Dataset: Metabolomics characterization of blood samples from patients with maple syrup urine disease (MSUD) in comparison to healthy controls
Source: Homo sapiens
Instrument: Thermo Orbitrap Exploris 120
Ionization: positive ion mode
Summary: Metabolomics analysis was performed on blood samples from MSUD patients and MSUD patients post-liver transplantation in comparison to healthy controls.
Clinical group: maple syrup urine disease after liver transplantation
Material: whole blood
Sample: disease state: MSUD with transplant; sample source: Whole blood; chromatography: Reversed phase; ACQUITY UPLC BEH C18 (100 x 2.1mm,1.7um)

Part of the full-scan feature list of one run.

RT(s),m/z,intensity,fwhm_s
119,302.233,1.1e5,6
119,351.193,1.1e5,8
119,109.524,1.1e5,11
119,404.279,1.0e5,7
119,373.295,2.2e5,4
119,132.077,1.9e5,17
119,512.468,1.3e5,2
119,103.050,1.2e5,20
120,172.956,2.8e5,18
120,518.324,2.5e5,4
120,356.280,1.9e5,11
120,337.105,1.6e5,4
120,428.337,1.4e5,8
120,402.238,1.3e5,4
120,674.505,1.0e5,4
120,264.269,9.8e4,4
120,402.321,9.6e4,8
120,358.295,2.2e5,11
120,370.295,1.4e5,6
120,310.162,1.4e5,14
120,442.353,1.1e5,7
120,468.309,1.1e6,3
120,282.910,6.2e5,16
120,314.269,1.4e5,10
120,442.316,1.3e5,12
120,224.988,1.3e5,15
120,360.311,1.2e5,5
120,183.174,1.0e5,9
120,193.122,1.0e5,4
120,307.248,9.7e4,3
120,370.355,7.9e5,7
120,167.070,3.8e5,4
120,269.211,1.4e5,17
120,470.348,1.2e5,11
120,355.284,1.0e5,5
121,128.118,5.1e5,1
121,384.274,1.8e5,14
121,546.489,1.3e5,1
121,490.291,1.1e5,4
121,399.358,9.8e4,2
121,386.327,1.5e5,5
121,408.332,1.2e5,6
121,382.295,1.1e5,8
121,647.513,1.0e5,16
121,116.071,1.0e5,13
121,452.214,9.7e4,3
121,431.748,9.5e4,4
121,526.293,1.4e6,4
121,414.240,8.3e5,4
121,568.340,6.4e5,4
121,97.515,5.5e5,18
121,450.217,3.1e5,4
121,510.392,1.3e5,10
121,498.400,1.1e5,6
121,412.327,9.9e4,4
121,426.322,9.9e4,8
121,422.186,9.7e4,3
121,630.479,9.7e4,4
121,183.988,4.0e5,11
121,788.544,2.4e5,19
121,281.248,2.4e5,4
121,386.209,2.4e5,4
121,241.884,1.5e5,15
121,548.275,1.3e5,4
121,139.963,1.2e5,17
121,456.368,1.1e5,8
122,223.988,9.8e5,19
122,159.969,7.4e5,15
122,195.993,4.5e5,20
122,299.258,3.4e5,4
122,412.306,2.5e5,7
122,200.972,2.0e5,18
122,290.610,1.9e5,4
122,384.311,1.2e5,12
122,472.363,1.1e5,8
122,405.204,1.0e5,5
122,406.748,5.0e5,8
122,418.748,3.8e5,9
122,90.008,2.6e5,3
122,287.889,1.8e5,8
122,412.214,1.8e5,4
122,382.272,1.7e5,3
122,227.124,1.7e5,4
122,495.328,1.6e5,5
122,419.756,1.3e5,10
122,427.236,9.7e4,3
122,99.014,5.8e5,5
122,267.043,2.5e5,14
122,120.015,2.2e5,12
122,170.096,1.4e5,114
122,540.499,1.2e5,2
122,131.035,1.2e5,5
122,389.230,1.1e5,7
122,184.001,9.6e4,5
123,109.023,1.3e6,17
123,131.534,1.0e6,23
123,130.533,9.5e5,16
123,113.017,4.3e5,23
123,132.531,4.2e5,8
123,180.990,4.1e5,10
123,328.915,1.8e5,7
123,114.017,9.8e4,4
123,494.324,5.9e5,4
123,110.521,5.3e5,17
123,205.017,4.8e5,10
123,207.018,3.4e5,9
123,94.045,1.8e5,4
123,441.189,1.8e5,9
123,356.316,1.6e5,5
123,181.988,1.4e5,16
123,132.035,1.4e5,9
123,209.013,1.3e5,6
123,398.326,1.2e5,9
123,209.154,5.4e5,6
123,112.520,2.4e5,4
123,138.995,2.4e5,9
123,299.633,2.4e5,3
123,152.995,2.2e5,17
123,163.991,2.0e5,8
123,297.242,2.0e5,5
123,419.250,1.6e5,9
123,540.249,1.5e5,4
123,556.212,1.0e5,4
123,442.259,1.1e6,4
123,139.988,6.5e5,12
123,414.228,4.6e5,3
123,110.519,3.3e5,16
123,342.300,2.5e5,5
123,435.157,1.6e5,3
123,372.311,1.5e5,9
123,673.528,1.2e5,16
123,455.254,1.1e5,3
123,328.285,1.1e5,9
123,279.232,1.1e5,14
123,430.259,1.0e5,4
124,528.309,7.2e5,5
124,278.610,4.3e5,3
124,524.275,3.5e5,4
124,370.332,3.2e5,8
124,566.322,2.7e5,4
124,790.559,2.2e5,17
124,582.296,1.6e5,4
124,570.356,1.2e5,4
124,789.547,1.2e5,19
124,385.748,1.2e5,8
124,197.154,9.8e4,6
124,165.991,1.0e5,18
124,169.145,1.2e5,11
124,83.061,7.2e5,1
124,287.633,5.9e5,4
124,87.092,5.8e5,1
124,128.118,5.2e5,1
124,111.092,4.0e5,2
124,99.056,3.5e5,1
124,235.169,2.8e5,3
124,529.312,2.4e5,4
124,90.008,1.6e5,1
124,113.108,1.5e5,2
124,646.474,1.1e5,3
125,542.322,1.0e6,4
125,558.296,5.7e5,4
125,558.422,1.7e5,3
125,400.342,1.5e5,9
125,530.288,1.4e5,3
125,602.448,1.2e5,4
125,312.230,3.4e5,4
125,141.983,2.5e5,11
125,514.395,2.2e5,4
125,236.168,1.3e5,43
125,267.172,1.0e6,4
125,186.981,1.0e6,12
125,219.195,1.9e5,4
125,143.959,1.4e5,12
125,228.008,1.0e5,10
125,322.238,9.6e4,4
126,478.293,4.5e5,5
126,387.272,9.6e4,4
126,382.316,2.9e5,4
126,426.343,2.8e5,4
126,470.369,2.7e5,4
126,209.946,1.5e5,11
126,343.154,1.1e5,4
126,142.991,1.0e5,10
126,366.300,1.0e5,4
126,410.348,9.5e4,4
126,388.212,2.9e5,4
126,365.136,2.7e5,4
126,334.295,2.4e5,3
126,515.367,2.2e5,3
126,338.290,1.7e5,4
126,163.075,1.4e5,4
126,381.110,1.4e5,4
126,294.264,1.3e5,4
126,322.295,1.5e5,4
126,537.380,1.4e5,4
126,289.237,1.4e5,3
126,277.237,1.4e5,4
127,140.996,2.2e5,13
127,185.989,1.4e5,12
127,471.340,4.5e5,3
